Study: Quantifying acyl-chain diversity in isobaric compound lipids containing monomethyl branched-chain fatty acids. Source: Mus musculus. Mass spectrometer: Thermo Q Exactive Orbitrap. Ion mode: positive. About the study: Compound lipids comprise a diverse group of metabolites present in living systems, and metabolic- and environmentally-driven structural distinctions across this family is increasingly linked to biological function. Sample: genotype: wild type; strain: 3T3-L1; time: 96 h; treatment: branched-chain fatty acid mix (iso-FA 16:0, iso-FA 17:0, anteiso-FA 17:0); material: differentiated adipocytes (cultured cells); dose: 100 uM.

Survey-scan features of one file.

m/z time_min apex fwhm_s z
634.612 22.01 7.2e5 7 1
820.703 22.01 5.3e5 40 1
633.506 22.03 2.0e6 12 1
784.621 22.03 1.3e6 9 1
355.284 22.03 9.1e5 12 1
711.552 22.03 4.4e5 17 -
806.600 22.03 3.1e5 7 1
758.605 22.04 2.9e6 7 1
780.588 22.04 8.2e5 6 1
852.684 22.04 3.2e5 7 -
820.664 22.07 2.1e6 6 1
798.681 22.07 1.9e6 7 1
718.597 22.07 6.2e5 9 1
669.540 22.07 3.7e5 6 1
533.456 22.07 3.3e5 9 -
615.579 22.09 3.5e6 8 1
638.656 22.09 2.8e6 6 1
780.670 22.09 1.7e6 11 1
310.310 22.09 1.6e6 6 1
652.672 22.09 1.5e6 6 1
822.717 22.09 9.7e5 14 1
974.750 22.09 8.7e5 6 1
664.587 22.09 7.5e5 5 1
996.732 22.09 6.1e5 5 1
1208.171 22.09 5.4e5 6 1
637.635 22.09 4.9e5 5 -
309.326 22.09 4.4e5 6 1
786.632 22.09 4.1e5 15 -
754.655 22.12 1.8e6 12 1
796.701 22.12 7.9e5 14 1
827.671 22.12 6.6e5 11 -
744.613 22.12 4.5e5 9 1
1054.297 22.12 4.3e5 5 1
590.587 22.12 3.9e5 7 -
802.661 22.12 3.4e5 6 1
608.597 22.12 3.3e5 6 1
481.387 22.12 3.1e5 15 -
860.733 22.13 1.3e6 8 1
760.615 22.13 7.1e5 13 1
865.688 22.13 6.9e5 7 1
782.685 22.13 5.2e5 44 -
801.656 22.13 4.1e5 9 -
784.665 22.14 5.9e5 7 1
547.472 22.16 3.0e6 8 1
819.707 22.16 4.7e5 16 -
423.346 22.16 4.7e5 14 1
722.629 22.17 2.9e6 28 1
836.733 22.17 2.4e6 20 1
841.688 22.17 2.1e6 8 1
815.670 22.17 8.4e5 6 1
521.456 22.17 7.7e5 27 1
699.552 22.19 3.5e6 15 1
720.613 22.19 2.2e6 14 1
395.315 22.19 1.5e6 14 1
397.331 22.19 1.3e6 9 1
810.638 22.19 6.2e5 6 1
1063.813 22.19 3.4e5 12 1
775.607 22.19 3.4e5 9 1
689.511 22.20 1.8e6 13 1
770.651 22.20 7.3e5 7 1
772.621 22.20 6.0e5 6 1
715.528 22.20 5.3e5 15 1
725.568 22.20 3.6e5 14 1
783.689 22.20 3.0e5 34 -
668.535 22.22 3.8e5 10 -
616.603 22.23 7.8e5 7 1
634.613 22.23 6.6e5 7 1
465.376 22.25 1.6e6 234 -
579.534 22.25 1.2e6 6 1
844.678 22.25 9.4e5 6 1
409.330 22.25 5.5e5 15 -
645.542 22.25 5.5e5 6 1
796.665 22.25 4.4e5 9 1
810.680 22.25 3.3e5 9 -
916.708 22.26 1.5e6 6 1
619.527 22.26 9.7e5 6 1
563.503 22.26 9.4e5 8 -
640.587 22.26 8.2e5 6 1
921.664 22.26 5.8e5 6 1
614.571 22.26 5.6e5 6 -
663.496 22.26 5.1e5 11 1
341.304 22.26 4.4e5 6 1
391.310 22.26 3.2e5 194 -
647.521 22.27 2.6e6 14 1
383.315 22.27 1.1e6 7 -
537.487 22.27 6.1e5 6 1
313.273 22.27 3.3e5 10 1
668.630 22.27 3.3e5 7 -
834.718 22.30 1.5e6 8 1
768.670 22.30 5.7e5 15 1
735.734 22.30 3.5e5 5 1
749.749 22.30 3.5e5 5 1
839.675 22.32 7.9e5 18 1
732.614 22.32 5.5e5 24 -
806.686 22.32 4.2e5 7 -
737.648 22.33 1.6e6 19 -
369.299 22.33 1.4e6 12 -
437.362 22.33 6.3e5 12 1
729.543 22.33 6.2e5 14 1
758.629 22.36 3.8e5 13 1
794.686 22.37 3.6e6 6 1
632.631 22.37 8.5e5 9 1
1128.315 22.37 5.2e5 5 1
810.717 22.40 2.0e6 15 1
264.268 22.40 3.0e5 10 -
604.602 22.42 3.3e6 6 1
622.613 22.42 2.7e6 6 1
815.672 22.42 1.1e6 6 1
519.440 22.42 5.4e5 9 -
874.749 22.42 4.7e5 9 1
850.748 22.43 1.4e6 20 -
535.472 22.43 1.3e6 13 1
644.595 22.43 6.2e5 7 1
790.692 22.43 5.8e5 9 1
804.708 22.43 4.0e5 9 1
552.571 22.43 3.5e5 6 1
807.708 22.43 3.4e5 8 -
739.584 22.45 2.1e6 8 1
703.527 22.45 2.0e6 14 1
824.733 22.45 1.5e6 25 -
411.346 22.45 1.3e6 6 1
855.704 22.45 1.3e6 16 1
848.733 22.45 1.3e6 11 1
762.660 22.45 1.1e6 9 1
776.676 22.45 5.2e5 9 -
562.490 22.45 3.4e5 11 -
463.378 22.45 3.2e5 5 -
829.686 22.46 1.4e6 18 1
853.689 22.46 6.8e5 16 1
603.548 22.46 4.6e5 8 1
1352.118 22.46 4.2e5 5 1
833.723 22.46 3.2e5 9 -
727.564 22.48 1.8e6 5 1
817.716 22.48 6.0e5 6 -
818.722 22.48 5.6e5 8 1
744.592 22.49 1.3e6 6 1
749.548 22.49 5.0e5 6 -
760.586 22.49 3.8e5 9 -
1077.829 22.49 3.6e5 12 -
850.711 22.53 3.0e5 23 1
648.629 22.55 3.0e6 6 1
630.618 22.55 3.0e6 6 1
746.628 22.55 4.7e5 21 -
813.656 22.55 3.9e5 10 -
682.549 22.56 4.4e5 16 -
624.628 22.58 2.6e6 7 1
409.330 22.58 2.3e6 6 1
577.518 22.59 1.5e6 6 1
1202.335 22.59 7.3e5 5 1
451.378 22.59 3.7e5 13 1
712.643 22.61 3.3e6 9 1
740.674 22.61 2.0e6 9 1
551.503 22.61 1.7e6 7 1
677.511 22.61 9.8e5 6 1
786.632 22.61 5.2e5 8 1
1326.102 22.61 3.0e5 5 1
727.584 22.62 3.1e6 14 1
726.659 22.62 2.8e6 8 1
699.629 22.62 1.6e6 20 1
825.736 22.62 8.2e5 23 -
743.558 22.62 5.9e5 8 1
852.691 22.62 3.3e5 8 -
533.456 22.62 3.1e5 25 -
381.299 22.62 3.0e5 9 -
425.362 22.65 4.8e5 9 1
717.542 22.66 7.3e5 16 -
888.764 22.69 9.0e5 7 1
920.827 22.69 5.0e5 35 1
893.721 22.69 3.8e5 8 1
798.716 22.69 3.0e5 22 1
864.764 22.71 3.1e6 8 1
547.472 22.71 2.8e6 12 1
869.719 22.71 1.9e6 9 1
575.503 22.71 1.7e6 8 1
760.644 22.71 9.8e5 24 1
890.781 22.71 8.7e5 8 1
892.795 22.71 7.8e5 9 -
867.781 22.71 6.6e5 9 -
847.738 22.71 5.7e5 8 -
829.727 22.71 5.5e5 10 1
918.811 22.71 3.9e5 6 1
843.704 22.72 3.6e6 9 1
862.749 22.72 3.3e6 8 1
867.707 22.72 2.3e6 8 1
821.721 22.72 9.0e5 7 -
523.472 22.72 6.1e5 7 1
803.711 22.72 5.8e5 7 -
703.574 22.72 5.6e5 16 -
908.827 22.72 5.5e5 9 1
777.678 22.72 4.5e5 10 -
895.737 22.72 4.3e5 8 1
922.842 22.72 4.0e5 9 -
859.678 22.72 4.0e5 9 1
932.827 22.72 3.5e5 8 1
805.712 22.72 3.5e5 9 -
946.842 22.72 3.4e5 7 1
904.797 22.72 3.0e5 9 -
753.600 22.73 1.2e6 10 1
817.687 22.73 6.1e5 25 1
871.662 22.73 5.2e5 6 -
906.812 22.73 4.6e5 35 -
618.618 22.75 1.7e6 6 1
636.628 22.75 1.3e6 7 1
722.749 22.75 5.5e5 7 1
573.487 22.75 4.7e5 16 -
718.546 22.75 3.5e5 16 -
708.733 22.75 3.5e5 7 1
658.611 22.75 3.3e5 6 1
702.571 22.76 2.2e6 16 -
621.628 22.76 9.1e5 6 1
944.739 22.79 6.3e5 23 -
675.553 22.81 2.4e6 10 1
786.661 22.81 8.1e5 17 1
423.346 22.81 6.9e5 14 1
1276.354 22.81 5.6e5 5 -
1277.354 22.82 7.3e5 5 1
691.527 22.82 4.0e5 10 -
397.330 22.84 1.2e6 10 1
907.815 22.85 3.0e5 34 -
640.587 22.86 9.8e5 6 1
369.336 22.86 7.1e5 7 1
852.727 22.86 3.4e5 11 1
866.708 22.88 2.3e6 7 -
607.565 22.88 1.2e6 7 1
465.393 22.88 1.0e6 8 1
535.508 22.88 6.7e5 6 1
564.506 22.88 6.4e5 24 -
647.558 22.88 5.1e5 7 1
813.735 22.88 4.6e5 22 -
757.574 22.91 1.0e6 9 1
871.663 22.91 5.1e5 8 1
642.602 22.91 4.5e5 7 1
341.305 22.91 3.6e5 8 -
840.692 22.92 1.0e6 11 -
519.440 22.92 5.1e5 8 -
808.697 22.92 3.9e5 7 -
774.660 22.94 1.0e6 25 1
851.752 22.94 7.8e5 22 -
768.619 22.95 2.5e6 13 -
878.742 22.95 6.5e5 12 1
945.742 22.95 5.0e5 6 -
746.605 22.95 4.4e5 6 1
812.675 22.97 9.8e5 10 1
739.662 22.98 3.4e6 17 -
437.362 22.98 1.2e6 12 1
731.558 22.98 1.2e6 10 1
878.779 22.98 1.1e6 17 1
561.487 22.98 8.9e5 25 1
883.735 22.98 8.5e5 15 1
439.378 22.98 8.2e5 8 1
812.732 22.98 6.6e5 27 -
852.764 22.99 2.0e6 24 1
857.719 22.99 2.0e6 16 1
876.765 22.99 1.1e6 16 1
881.723 22.99 8.5e5 8 1
831.703 22.99 8.3e5 13 1
769.621 22.99 7.3e5 11 1
835.739 22.99 3.9e5 11 -
883.697 22.99 3.0e5 13 1
826.748 23.01 8.1e5 22 1
783.592 23.01 7.9e5 11 1
537.488 23.01 7.4e5 14 1
491.409 23.01 5.5e5 11 -
1352.372 23.02 7.3e5 5 1
1350.371 23.02 4.2e5 6 1
790.690 23.04 2.9e6 14 1
563.503 23.04 1.5e6 30 -
833.743 23.04 8.7e5 11 -
854.707 23.05 1.6e6 7 1
800.676 23.07 8.6e5 15 1
737.747 23.07 3.6e5 6 1
463.378 23.07 3.4e5 7 -
264.268 23.07 3.1e5 6 -
672.626 23.08 1.3e6 6 1
793.631 23.08 9.6e5 17 1
751.760 23.08 3.4e5 5 1
411.346 23.09 1.7e6 8 1
713.643 23.09 1.7e6 16 1
689.568 23.11 2.5e6 7 1
754.690 23.11 2.0e6 9 1
768.705 23.11 1.4e6 14 1
732.614 23.11 4.3e5 8 -
705.542 23.11 3.9e5 8 1
742.682 23.11 3.1e5 8 -
654.602 23.12 3.8e5 13 -
800.715 23.15 2.1e6 6 1
786.699 23.15 1.9e6 6 1
721.577 23.15 1.3e6 7 1
838.691 23.15 8.8e5 8 1
864.707 23.17 1.8e6 6 1
880.722 23.17 1.0e6 7 -
479.409 23.17 6.5e5 15 1
772.684 23.17 5.5e5 6 1
869.664 23.17 3.6e5 7 1
885.679 23.17 3.3e5 9 1
744.654 23.17 3.3e5 6 1
771.589 23.18 9.1e5 11 1
453.393 23.18 4.7e5 12 1
859.662 23.20 4.3e5 6 -
533.456 23.20 3.7e5 8 -
805.709 23.21 1.9e6 10 -
832.739 23.21 1.6e6 11 1
846.754 23.21 1.5e6 10 1
860.770 23.21 1.1e6 10 1
797.606 23.21 8.5e5 9 1
819.726 23.21 8.2e5 10 -
505.424 23.21 6.3e5 7 1
519.440 23.21 3.9e5 7 -
587.503 23.22 8.6e5 8 1
745.574 23.22 6.9e5 14 1
1424.390 23.22 3.1e5 6 1
1426.390 23.24 5.6e5 5 1
523.507 23.24 3.5e5 7 1
934.843 23.24 3.2e5 53 1
507.441 23.24 3.2e5 9 -
866.780 23.25 2.4e6 20 1
892.796 23.25 9.7e5 16 1
894.809 23.25 7.4e5 16 1
451.378 23.25 5.2e5 16 1
849.754 23.25 4.6e5 16 -
871.735 23.27 1.9e6 16 1
577.519 23.27 1.5e6 22 1
890.780 23.27 1.1e6 15 1
826.691 23.27 7.5e5 10 1
576.506 23.27 6.5e5 22 -
897.752 23.27 5.8e5 21 1
858.758 23.27 3.5e5 14 -
703.584 23.28 1.3e6 11 1
551.503 23.30 1.8e6 20 1
840.764 23.30 1.7e6 14 1
652.660 23.30 5.5e5 5 1
882.807 23.30 3.1e5 19 -
845.718 23.31 1.3e6 15 1
425.362 23.31 5.0e5 11 1
890.724 23.33 3.4e5 7 1
843.709 23.35 1.0e6 8 -
874.682 23.35 7.8e5 7 -
808.651 23.35 6.0e5 9 -
841.711 23.38 1.7e6 7 -
807.647 23.40 9.9e5 9 -
819.648 23.40 8.3e5 9 1
845.662 23.40 6.0e5 8 1
391.257 23.40 3.1e5 88 -
760.591 23.40 3.1e5 8 1
880.795 23.41 8.2e5 22 1
880.758 23.41 3.5e5 19 1
854.703 23.43 8.6e5 5 -
839.666 23.43 7.1e5 6 -
399.252 23.43 4.5e5 4 -
591.441 23.43 3.4e5 4 -
817.610 23.44 3.2e6 6 1
878.724 23.44 1.6e6 8 1
878.779 23.44 1.0e6 16 -
854.777 23.44 6.5e5 21 -
885.749 23.44 6.5e5 13 1
535.378 23.44 5.1e5 5 1
713.548 23.44 5.1e5 7 1
645.487 23.44 5.1e5 5 1
467.315 23.44 4.9e5 6 -
603.440 23.44 4.9e5 6 -
509.362 23.44 4.3e5 5 -
904.794 23.44 4.2e5 14 1
577.425 23.44 3.8e5 6 -
441.299 23.44 3.2e5 7 -
833.584 23.44 3.1e5 4 -
331.190 23.44 3.0e5 5 -
894.737 23.46 1.8e6 9 1
654.565 23.46 5.3e5 4 -
899.694 23.46 5.2e5 16 -
859.733 23.46 5.0e5 14 -
682.595 23.46 4.9e5 5 -
591.534 23.46 4.1e5 18 -
1498.408 23.46 3.3e5 4 1
565.519 23.47 4.9e5 25 1
787.610 23.47 3.3e5 14 1
852.707 23.48 1.1e6 9 1
590.426 23.48 3.2e5 168 -
493.424 23.50 3.5e6 9 1
853.607 23.50 5.4e5 10 1
884.740 23.50 4.9e5 20 -
765.582 23.50 4.2e5 14 -
811.620 23.51 3.2e6 10 1
521.456 23.51 1.7e6 9 1
785.606 23.51 1.6e6 13 1
1542.289 23.51 1.5e6 9 1
1568.305 23.51 1.5e6 7 1
1516.274 23.51 1.3e6 8 1
972.771 23.51 1.0e6 6 1
773.662 23.51 7.0e5 8 1
863.635 23.51 4.8e5 9 1
747.649 23.51 4.3e5 7 -
977.724 23.51 3.7e5 4 1
467.409 23.53 1.0e6 9 1
1490.257 23.53 5.9e5 8 1
906.774 23.53 4.0e5 19 1
855.783 23.53 3.3e5 22 1
534.451 23.53 3.1e5 98 1
871.679 23.54 1.6e6 7 1
465.393 23.54 1.4e6 8 1
533.456 23.54 3.5e5 11 -
